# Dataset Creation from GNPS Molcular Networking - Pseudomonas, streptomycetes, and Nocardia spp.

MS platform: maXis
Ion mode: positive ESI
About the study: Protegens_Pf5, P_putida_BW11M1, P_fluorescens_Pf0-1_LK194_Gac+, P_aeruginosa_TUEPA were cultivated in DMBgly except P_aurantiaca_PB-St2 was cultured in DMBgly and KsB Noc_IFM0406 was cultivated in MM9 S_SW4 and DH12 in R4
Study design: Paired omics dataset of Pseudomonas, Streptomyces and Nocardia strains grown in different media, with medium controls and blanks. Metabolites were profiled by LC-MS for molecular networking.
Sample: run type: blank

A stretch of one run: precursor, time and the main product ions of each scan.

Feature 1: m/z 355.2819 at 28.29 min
57.0703   35 / 62.9896   47 / 71.0849   35 / 77.0057   118 / 78.9845   76 / 85.1004   40 / 95.0867   44 / 96.9947   50 / 101.0422   113 / 103.0210   42 / 115.0568   79 / 119.0514   101 / 129.0739   36 / 133.0682   111 / 149.0614   51 / 285.1746   33 / 315.2709   32 / 355.2827   999

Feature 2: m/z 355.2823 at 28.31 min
62.9896   91 / 71.0854   88 / 77.0048   123 / 78.9843   81 / 85.1006   63 / 96.9951   48 / 97.0471   63 / 97.1011   55 / 101.0418   99 / 103.0213   58 / 113.0416   56 / 115.0577   76 / 119.0534   75 / 133.0682   142 / 147.0825   72 / 297.2639   61 / 315.2748   51 / 355.2823   999

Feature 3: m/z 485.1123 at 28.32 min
71.0867   118 / 83.0855   103 / 89.0586   250 / 155.1099   88 / 195.0589   177 / 223.0639   212 / 225.0595   133 / 283.0482   105 / 286.1802   97 / 299.0583   92 / 301.0609   304 / 328.1514   95 / 389.2459   97 / 407.2523   98 / 424.8651   92 / 447.2848   108 / 449.2039   97 / 485.1124   999

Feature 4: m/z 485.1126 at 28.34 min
71.0842   42 / 81.0696   36 / 85.1027   30 / 87.0429   36 / 109.0992   34 / 224.0660   29 / 225.0441   46 / 225.0634   39 / 226.0407   32 / 233.0686   36 / 283.0490   61 / 299.0632   43 / 300.0623   58 / 301.0624   67 / 311.2637   29 / 357.0700   57 / 449.2028   38 / 485.1125   999

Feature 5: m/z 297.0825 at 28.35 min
69.0690   109 / 71.0865   73 / 79.0543   86 / 81.0698   63 / 82.9446   54 / 147.1189   60 / 237.1856   67 / 239.2018   92 / 257.2462   62 / 265.0213   148 / 265.1640   53 / 267.0000   122 / 281.0513   146 / 283.0305   339 / 284.0335   60 / 285.0287   115 / 295.2292   92 / 295.2635   999

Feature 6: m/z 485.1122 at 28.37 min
69.0697   16 / 89.0594   16 / 207.0317   31 / 223.0634   22 / 224.0636   63 / 225.0432   40 / 225.0641   40 / 226.0427   23 / 227.0424   60 / 281.0480   13 / 283.0507   34 / 284.0521   14 / 299.0621   23 / 300.0672   15 / 301.0601   80 / 302.0627   29 / 357.0645   16 / 485.1125   999

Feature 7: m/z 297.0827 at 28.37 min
73.0471   186 / 90.9757   77 / 97.0281   86 / 109.1007   120 / 225.0447   93 / 233.9015   95 / 248.9853   87 / 265.0211   427 / 266.0201   196 / 266.9992   456 / 267.0172   168 / 268.9936   120 / 281.0508   217 / 283.0309   815 / 284.0312   247 / 285.0262   131 / 295.2255   140 / 295.2639   999

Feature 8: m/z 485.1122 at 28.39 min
207.0329   14 / 208.0347   17 / 209.0330   16 / 223.0642   40 / 224.0647   24 / 225.0442   22 / 225.0619   63 / 226.0462   27 / 227.0437   20 / 228.0390   15 / 281.0518   23 / 283.0493   31 / 287.0081   23 / 299.0621   31 / 300.0634   36 / 301.0598   77 / 302.0633   20 / 485.1134   999

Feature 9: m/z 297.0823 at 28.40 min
73.0475   96 / 91.0576   61 / 209.0124   66 / 225.0450   248 / 234.8979   53 / 239.2003   77 / 248.9862   62 / 256.2643   72 / 265.0210   490 / 266.0197   102 / 267.0009   298 / 281.0514   311 / 282.0518   61 / 283.0309   999 / 284.0307   277 / 285.0277   136 / 295.2278   92 / 295.2639   774

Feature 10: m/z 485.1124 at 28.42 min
207.0320   13 / 223.0645   32 / 224.0642   17 / 225.0424   23 / 225.0611   49 / 226.0446   11 / 227.0406   37 / 268.9942   11 / 281.0524   17 / 282.0538   14 / 283.0475   15 / 299.0637   27 / 300.0631   25 / 301.0602   63 / 302.0615   30 / 303.0583   12 / 358.0641   14 / 485.1133   999

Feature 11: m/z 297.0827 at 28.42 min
73.0468   155 / 90.9769   81 / 95.0867   54 / 225.0436   133 / 239.1993   72 / 248.9856   69 / 257.2457   50 / 265.0212   299 / 266.9998   363 / 267.0177   125 / 268.0056   82 / 281.0516   426 / 282.0530   144 / 283.0312   999 / 284.0339   53 / 285.0289   82 / 295.2267   95 / 295.2640   677

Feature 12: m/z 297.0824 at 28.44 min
67.0540   63 / 73.0468   143 / 81.0698   72 / 83.0856   86 / 248.9897   147 / 249.9888   59 / 256.2664   65 / 265.0203   264 / 266.0225   84 / 267.0002   470 / 268.9977   58 / 281.0513   196 / 282.0506   109 / 283.0312   965 / 284.0318   137 / 285.0292   230 / 295.2346   61 / 295.2640   999

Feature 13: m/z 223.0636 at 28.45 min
79.0531   126 / 97.9442   113 / 114.9478   170 / 117.9799   322 / 126.9668   109 / 137.9650   239 / 138.9700   146 / 159.9445   107 / 179.0600   345 / 191.0024   411 / 192.0020   185 / 207.0333   999 / 207.0556   579 / 208.0345   199 / 208.0584   239 / 209.0121   877 / 210.0112   110 / 211.0081   110

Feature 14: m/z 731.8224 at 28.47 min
59.0490   360 / 81.0311   338 / 87.0442   331 / 87.0811   239 / 89.0598   738 / 99.0803   295 / 101.0597   427 / 103.0755   935 / 115.0756   433 / 117.0911   999 / 133.0861   313 / 147.1020   315 / 161.1169   344 / 175.1339   232 / 205.1440   271 / 219.1595   276 / 233.1751   224 / 563.5045   204

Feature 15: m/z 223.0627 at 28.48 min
67.0536   124 / 80.9479   158 / 114.9481   199 / 117.9795   518 / 127.9750   141 / 137.9639   284 / 155.9752   403 / 171.0935   156 / 179.0600   642 / 181.0749   216 / 191.0026   289 / 207.0321   999 / 207.0536   702 / 208.0319   352 / 209.0106   515 / 209.0316   238 / 210.0088   289 / 211.0100   226

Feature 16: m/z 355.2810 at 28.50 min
62.9894   150 / 71.0857   102 / 77.0051   80 / 78.9847   85 / 81.0013   36 / 83.0843   40 / 85.1009   56 / 96.9950   39 / 97.0459   33 / 97.1010   44 / 99.0262   41 / 101.0422   87 / 113.0420   31 / 115.0575   103 / 119.0533   96 / 133.0685   79 / 216.0647   45 / 355.2827   999

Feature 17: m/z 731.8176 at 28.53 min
59.0491   322 / 73.0281   246 / 81.0311   349 / 87.0443   333 / 87.0809   275 / 89.0599   655 / 99.0804   340 / 101.0598   548 / 103.0755   851 / 115.0755   542 / 117.0913   999 / 133.0855   220 / 147.1019   391 / 161.1170   300 / 175.1333   400 / 205.1438   430 / 219.1599   319 / 233.1754   301

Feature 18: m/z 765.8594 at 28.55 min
59.0489   432 / 87.0440   297 / 87.0804   207 / 89.0600   485 / 99.0805   311 / 101.0599   481 / 103.0754   999 / 115.0758   617 / 117.0914   858 / 133.0857   205 / 147.1019   326 / 161.1181   295 / 175.1331   273 / 205.1436   364 / 219.1597   432 / 233.1755   261 / 433.2767   187 / 593.3841   199

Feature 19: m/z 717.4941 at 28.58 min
59.0488   35 / 81.0313   23 / 83.0860   23 / 87.0439   25 / 89.0599   54 / 95.0860   25 / 101.0599   32 / 103.0753   73 / 115.0755   42 / 117.0911   51 / 239.2372   68 / 265.2531   75 / 308.2953   39 / 313.2744   28 / 575.5045   41 / 577.5197   999 / 578.5231   414 / 579.5260   106

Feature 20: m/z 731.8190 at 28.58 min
59.0491   330 / 73.0285   230 / 81.0309   304 / 87.0443   352 / 87.0806   252 / 89.0597   633 / 99.0804   410 / 101.0598   388 / 101.0958   251 / 103.0755   999 / 115.0754   529 / 117.0914   926 / 133.0863   274 / 147.1018   321 / 161.1177   314 / 205.1439   235 / 233.1747   341 / 549.3600   232

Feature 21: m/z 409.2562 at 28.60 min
95.0847   125 / 133.1009   98 / 135.1166   102 / 212.0884   95 / 228.9444   108 / 247.2456   106 / 251.0703   127 / 251.9932   156 / 254.1494   114 / 270.0030   156 / 271.9834   127 / 317.2440   640 / 318.2505   179 / 331.1756   149 / 363.2529   999 / 364.2562   135 / 406.1798   96 / 409.2566   393

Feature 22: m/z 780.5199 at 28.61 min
59.0489   173 / 87.0442   130 / 89.0599   361 / 99.0808   244 / 101.0598   201 / 103.0756   500 / 115.0753   298 / 117.0912   465 / 133.0858   126 / 147.1020   177 / 161.1176   145 / 175.1333   147 / 205.1442   145 / 219.1596   145 / 233.1762   126 / 563.5040   667 / 564.5078   999 / 565.5109   517

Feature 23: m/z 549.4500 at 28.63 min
59.0491   362 / 71.0848   185 / 73.0285   231 / 81.0319   264 / 81.0703   146 / 87.0445   150 / 89.0593   168 / 93.0704   121 / 99.0806   149 / 101.0601   165 / 101.0975   150 / 103.0750   656 / 115.0755   214 / 117.0911   357 / 129.0905   159 / 161.1175   133 / 357.2225   172 / 549.4500   999

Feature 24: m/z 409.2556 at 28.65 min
80.9480   143 / 81.0698   229 / 83.0858   110 / 85.1000   200 / 89.0589   103 / 90.9759   178 / 95.0864   262 / 129.0550   114 / 175.0862   110 / 230.0155   108 / 231.1032   136 / 270.0039   365 / 301.1421   110 / 303.1830   152 / 317.2439   812 / 363.2534   999 / 371.1659   143 / 409.2603   216

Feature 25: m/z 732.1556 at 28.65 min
59.0491   407 / 81.0313   307 / 85.0645   238 / 87.0443   395 / 89.0598   655 / 99.0807   309 / 101.0597   515 / 103.0755   781 / 115.0756   559 / 117.0911   999 / 133.0859   237 / 147.1015   352 / 161.1174   441 / 175.1328   256 / 205.1436   323 / 219.1595   349 / 233.1760   305 / 433.2786   248

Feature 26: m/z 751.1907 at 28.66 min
59.0489   675 / 73.0287   301 / 81.0315   402 / 85.0650   247 / 87.0442   359 / 87.0810   208 / 89.0598   750 / 97.0651   259 / 99.0810   400 / 101.0598   575 / 103.0754   999 / 115.0759   782 / 117.0911   871 / 147.1032   316 / 161.1177   404 / 175.1337   226 / 535.3466   200 / 549.3623   200

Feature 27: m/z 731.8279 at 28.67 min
59.0490   379 / 81.0311   245 / 87.0441   294 / 87.0805   293 / 89.0597   668 / 99.0809   416 / 101.0599   402 / 101.0964   229 / 103.0756   999 / 115.0754   483 / 117.0910   937 / 133.0860   264 / 147.1017   398 / 161.1175   374 / 175.1329   267 / 205.1436   230 / 219.1592   231 / 233.1751   255

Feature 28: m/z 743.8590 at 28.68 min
59.0492   585 / 73.0288   297 / 81.0309   253 / 85.0650   263 / 87.0440   344 / 89.0597   545 / 97.0653   223 / 99.0805   448 / 101.0601   453 / 103.0753   999 / 115.0754   690 / 117.0913   943 / 147.1015   262 / 161.1176   293 / 164.0086   309 / 599.5002   244 / 603.5360   324 / 605.5457   307

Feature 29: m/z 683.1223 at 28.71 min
59.0490   597 / 73.0282   290 / 81.0313   535 / 87.0438   356 / 87.0805   363 / 89.0599   974 / 99.0806   481 / 101.0598   573 / 103.0750   842 / 115.0756   664 / 117.0916   999 / 133.0863   240 / 147.1020   305 / 161.1170   389 / 175.1329   330 / 205.1433   234 / 219.1595   358 / 233.1753   334

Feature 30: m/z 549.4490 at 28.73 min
59.0489   142 / 67.0546   106 / 73.0289   259 / 81.0692   181 / 87.0442   212 / 87.0807   148 / 89.0599   403 / 95.0849   142 / 101.0967   102 / 103.0749   523 / 115.0765   103 / 117.0914   291 / 147.1037   137 / 411.2745   98 / 491.3128   110 / 505.3295   99 / 511.3163   98 / 549.4490   999

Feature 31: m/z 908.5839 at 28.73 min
59.0492   42 / 87.0439   39 / 87.0809   51 / 89.0596   99 / 99.0809   62 / 101.0603   41 / 103.0754   134 / 115.0757   74 / 117.0911   103 / 147.1017   40 / 162.0766   197 / 311.2594   76 / 339.2912   88 / 563.5012   52 / 575.5037   999 / 576.5079   449 / 577.5168   91 / 578.5210   56

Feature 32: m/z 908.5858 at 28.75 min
59.0495   35 / 87.0445   35 / 89.0592   85 / 99.0807   47 / 101.0598   58 / 103.0758   98 / 115.0751   67 / 117.0907   70 / 147.1022   35 / 162.0766   196 / 205.1445   43 / 219.1607   38 / 311.2586   132 / 339.2902   73 / 563.5033   50 / 575.5045   999 / 576.5089   375 / 577.5151   135

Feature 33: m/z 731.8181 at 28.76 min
59.0492   385 / 73.0285   261 / 81.0312   369 / 87.0439   420 / 89.0598   605 / 99.0804   480 / 101.0600   517 / 103.0758   996 / 115.0752   552 / 117.0912   999 / 133.0866   304 / 147.1016   468 / 161.1180   305 / 175.1333   329 / 205.1443   305 / 219.1604   320 / 233.1749   288 / 491.3197   293

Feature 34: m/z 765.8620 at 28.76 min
59.0488   341 / 73.0285   229 / 81.0311   367 / 87.0441   297 / 87.0804   270 / 89.0601   682 / 99.0802   505 / 101.0599   557 / 103.0757   916 / 115.0758   625 / 117.0912   999 / 133.0860   240 / 147.1020   251 / 161.1171   469 / 175.1334   284 / 205.1441   246 / 219.1598   422 / 233.1756   240

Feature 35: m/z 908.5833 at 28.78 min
59.0489   36 / 73.0285   31 / 87.0444   33 / 89.0600   62 / 101.0596   34 / 103.0755   74 / 115.0754   57 / 117.0914   85 / 162.0763   151 / 237.2223   32 / 311.2578   92 / 339.2882   78 / 340.2932   44 / 371.0985   31 / 563.5078   30 / 575.5042   999 / 576.5070   474 / 577.5141   134

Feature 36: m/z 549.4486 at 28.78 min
59.0493   256 / 73.0283   206 / 81.0319   173 / 83.0856   240 / 87.0439   275 / 87.0798   102 / 89.0595   242 / 95.0852   97 / 99.0812   126 / 101.0600   139 / 103.0746   230 / 109.1007   124 / 115.0756   103 / 117.0901   233 / 133.0871   236 / 307.2303   115 / 449.1999   94 / 549.4530   999

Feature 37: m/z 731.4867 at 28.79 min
59.0490   621 / 73.0281   513 / 81.0311   435 / 87.0442   544 / 87.0807   257 / 89.0597   897 / 99.0806   546 / 101.0598   493 / 103.0757   999 / 115.0757   552 / 117.0908   996 / 129.0915   265 / 133.0863   267 / 147.1017   350 / 219.1598   299 / 389.2506   234 / 433.2778   296 / 549.3620   270

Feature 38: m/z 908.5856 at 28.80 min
59.0491   39 / 73.0279   37 / 81.0308   32 / 87.0434   33 / 89.0604   40 / 99.0805   46 / 101.0598   45 / 103.0760   56 / 115.0754   68 / 117.0923   51 / 147.1014   33 / 162.0760   211 / 311.2588   118 / 339.2916   51 / 563.5059   37 / 575.5045   999 / 576.5074   447 / 577.5118   96

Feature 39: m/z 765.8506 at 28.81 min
59.0491   299 / 73.0284   237 / 87.0441   248 / 89.0600   482 / 99.0804   376 / 101.0597   592 / 103.0756   999 / 115.0756   509 / 117.0912   939 / 133.0859   199 / 147.1017   312 / 161.1171   390 / 173.1183   201 / 175.1334   249 / 205.1440   246 / 219.1594   365 / 233.1749   255 / 563.5031   261

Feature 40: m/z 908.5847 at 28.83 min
87.0440   35 / 89.0600   43 / 97.0649   27 / 101.0597   29 / 103.0754   94 / 115.0760   34 / 117.0917   72 / 162.0765   179 / 205.1431   27 / 265.2530   30 / 311.2580   112 / 312.2620   28 / 339.2899   76 / 563.5030   44 / 575.5045   999 / 576.5078   465 / 577.5140   116 / 578.5159   32

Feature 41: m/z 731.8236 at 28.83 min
59.0491   380 / 73.0288   217 / 81.0314   296 / 87.0444   372 / 89.0597   640 / 99.0805   393 / 101.0598   443 / 101.0966   220 / 103.0756   809 / 115.0757   527 / 117.0911   999 / 133.0864   222 / 147.1025   436 / 161.1179   336 / 175.1328   310 / 205.1436   294 / 219.1598   253 / 233.1752   361

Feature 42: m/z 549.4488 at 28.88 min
59.0490   109 / 69.0703   89 / 73.0284   130 / 81.0308   133 / 81.0702   196 / 83.0863   124 / 87.0442   205 / 89.0593   279 / 99.0817   131 / 103.0758   235 / 109.1012   94 / 117.0907   165 / 133.0880   82 / 175.1334   90 / 331.1967   92 / 491.3222   88 / 535.3424   80 / 549.4485   999

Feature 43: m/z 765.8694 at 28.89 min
59.0491   720 / 73.0284   429 / 81.0310   263 / 87.0440   465 / 87.0807   274 / 89.0600   779 / 99.0805   365 / 101.0598   669 / 103.0756   999 / 115.0756   715 / 117.0911   861 / 133.0862   310 / 161.1177   303 / 433.2781   262 / 477.3051   257 / 491.3209   338 / 549.3617   251 / 607.4047   264

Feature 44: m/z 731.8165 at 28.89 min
59.0491   503 / 81.0310   292 / 87.0440   297 / 87.0807   295 / 89.0598   601 / 99.0802   321 / 101.0598   485 / 103.0756   817 / 115.0758   529 / 117.0913   999 / 133.0863   250 / 147.1016   364 / 161.1176   341 / 175.1321   318 / 205.1434   229 / 219.1595   317 / 233.1752   326 / 549.3602   222

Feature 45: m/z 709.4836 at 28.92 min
59.0491   543 / 73.0284   178 / 87.0444   282 / 87.0806   191 / 89.0598   721 / 99.0804   363 / 101.0600   494 / 103.0753   945 / 115.0753   504 / 117.0912   999 / 133.0863   151 / 147.1021   246 / 161.1181   335 / 173.1181   159 / 175.1332   267 / 205.1446   222 / 219.1598   433 / 233.1748   345

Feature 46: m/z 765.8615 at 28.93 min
59.0491   369 / 81.0314   207 / 87.0444   207 / 87.0807   196 / 89.0601   517 / 99.0808   443 / 101.0601   601 / 101.0963   196 / 103.0754   904 / 115.0753   502 / 117.0913   999 / 147.1017   309 / 161.1177   430 / 175.1334   316 / 205.1436   300 / 219.1594   358 / 233.1751   282 / 433.2782   185

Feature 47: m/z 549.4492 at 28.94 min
57.0331   86 / 59.0494   341 / 71.0855   95 / 73.0287   317 / 81.0324   92 / 81.0700   183 / 85.0647   163 / 89.0596   359 / 95.0854   130 / 101.0595   188 / 103.0760   410 / 115.0752   138 / 134.0893   112 / 214.8875   98 / 251.0684   83 / 375.2337   94 / 546.3675   96 / 549.4494   999

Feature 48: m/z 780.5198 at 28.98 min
59.0490   244 / 81.0313   182 / 87.0442   161 / 89.0600   331 / 99.0804   266 / 101.0598   306 / 103.0755   559 / 115.0755   402 / 117.0914   612 / 133.0862   157 / 147.1019   272 / 161.1178   289 / 175.1334   197 / 219.1593   206 / 233.1752   172 / 563.5039   761 / 564.5078   999 / 565.5104   579

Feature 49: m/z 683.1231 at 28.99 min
59.0488   682 / 73.0283   440 / 81.0311   452 / 87.0447   455 / 89.0598   852 / 97.0647   264 / 99.0805   425 / 101.0598   533 / 101.0966   283 / 103.0754   999 / 115.0755   634 / 117.0911   939 / 133.0869   296 / 491.3187   287 / 505.3370   257 / 549.3626   275 / 563.3752   271 / 607.4026   256

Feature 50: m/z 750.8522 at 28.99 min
59.0488   439 / 87.0443   276 / 87.0806   310 / 89.0596   681 / 99.0805   478 / 101.0600   540 / 101.0965   266 / 103.0757   909 / 115.0754   659 / 117.0911   999 / 147.1011   335 / 161.1174   583 / 173.1171   246 / 175.1331   358 / 205.1441   390 / 219.1596   479 / 233.1755   324 / 549.3628   272

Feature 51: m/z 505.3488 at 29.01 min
59.0495   146 / 69.0697   194 / 71.0855   104 / 81.0707   111 / 83.0860   152 / 89.0595   111 / 95.0847   189 / 97.1002   110 / 103.0755   111 / 109.1015   175 / 123.1166   107 / 195.1004   593 / 196.1041   69 / 251.1254   277 / 311.2579   323 / 333.2379   107 / 389.2394   83 / 505.3514   999

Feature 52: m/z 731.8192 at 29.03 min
59.0489   623 / 73.0283   357 / 81.0311   509 / 87.0440   458 / 87.0806   237 / 89.0598   999 / 99.0805   345 / 101.0598   563 / 103.0754   988 / 115.0755   587 / 117.0914   979 / 133.0863   245 / 147.1019   277 / 161.1176   250 / 205.1435   225 / 389.2520   240 / 491.3179   242 / 607.4047   229

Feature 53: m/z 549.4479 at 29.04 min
59.0491   170 / 71.0856   148 / 73.0290   92 / 81.0319   188 / 87.0445   145 / 89.0597   190 / 99.0797   111 / 101.0596   110 / 103.0745   63 / 109.1018   92 / 115.0753   107 / 117.0912   273 / 147.1014   72 / 233.1719   71 / 307.2275   69 / 313.2735   66 / 383.1862   62 / 549.4483   999

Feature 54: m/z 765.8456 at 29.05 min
59.0490   363 / 87.0442   230 / 87.0804   246 / 89.0597   608 / 99.0806   380 / 101.0599   516 / 103.0754   999 / 115.0758   648 / 117.0911   996 / 147.1019   400 / 161.1173   431 / 173.1175   204 / 175.1331   235 / 205.1435   263 / 219.1592   355 / 233.1747   296 / 477.3053   216 / 593.3862   224

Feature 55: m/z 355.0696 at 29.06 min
62.9902   374 / 71.0849   359 / 73.0467   999 / 77.0053   396 / 78.9845   931 / 83.0850   205 / 85.1014   406 / 96.9942   205 / 101.0423   565 / 103.0216   382 / 115.0577   557 / 119.0528   582 / 133.0685   522 / 151.0799   189 / 267.0004   460 / 268.9806   213 / 285.0096   808 / 287.0076   213

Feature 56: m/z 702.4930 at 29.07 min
59.0490   272 / 73.0284   143 / 81.0311   183 / 87.0806   132 / 89.0597   297 / 99.0806   255 / 101.0600   223 / 103.0757   621 / 115.0755   356 / 117.0910   459 / 147.1022   186 / 161.1179   207 / 175.1327   152 / 219.1594   166 / 233.1751   293 / 449.3377   422 / 563.5046   999 / 564.5073   411

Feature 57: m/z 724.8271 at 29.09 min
59.0491   647 / 73.0286   429 / 81.0311   437 / 87.0444   503 / 87.0803   255 / 89.0597   833 / 99.0805   420 / 101.0596   609 / 103.0756   811 / 115.0756   479 / 117.0912   999 / 133.0861   260 / 147.1017   300 / 161.1176   294 / 233.1752   259 / 433.2777   307 / 447.2944   289 / 491.3208   291

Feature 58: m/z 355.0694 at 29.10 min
62.9902   513 / 69.0701   332 / 71.0859   535 / 73.0468   544 / 77.0052   999 / 78.9847   457 / 83.0872   245 / 85.1011   264 / 97.1022   266 / 101.0433   931 / 113.0418   307 / 115.0582   443 / 119.0525   548 / 133.0675   746 / 149.0642   377 / 267.0008   393 / 285.0086   719 / 297.2607   301

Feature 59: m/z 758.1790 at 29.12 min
59.0493   308 / 73.0284   197 / 87.0442   257 / 89.0598   521 / 99.0806   377 / 101.0598   561 / 103.0757   894 / 115.0757   687 / 117.0909   999 / 133.0864   176 / 147.1023   321 / 161.1177   405 / 175.1330   281 / 205.1440   207 / 219.1598   354 / 233.1751   329 / 263.1862   177 / 549.3616   179

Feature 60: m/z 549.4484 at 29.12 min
59.0492   215 / 73.0280   64 / 81.0307   51 / 81.0705   74 / 83.0848   51 / 87.0434   79 / 89.0592   261 / 95.0854   113 / 99.0825   142 / 101.0594   80 / 103.0749   163 / 111.1176   89 / 117.0908   153 / 139.0735   54 / 157.1215   49 / 183.1005   59 / 371.2420   54 / 549.4508   999
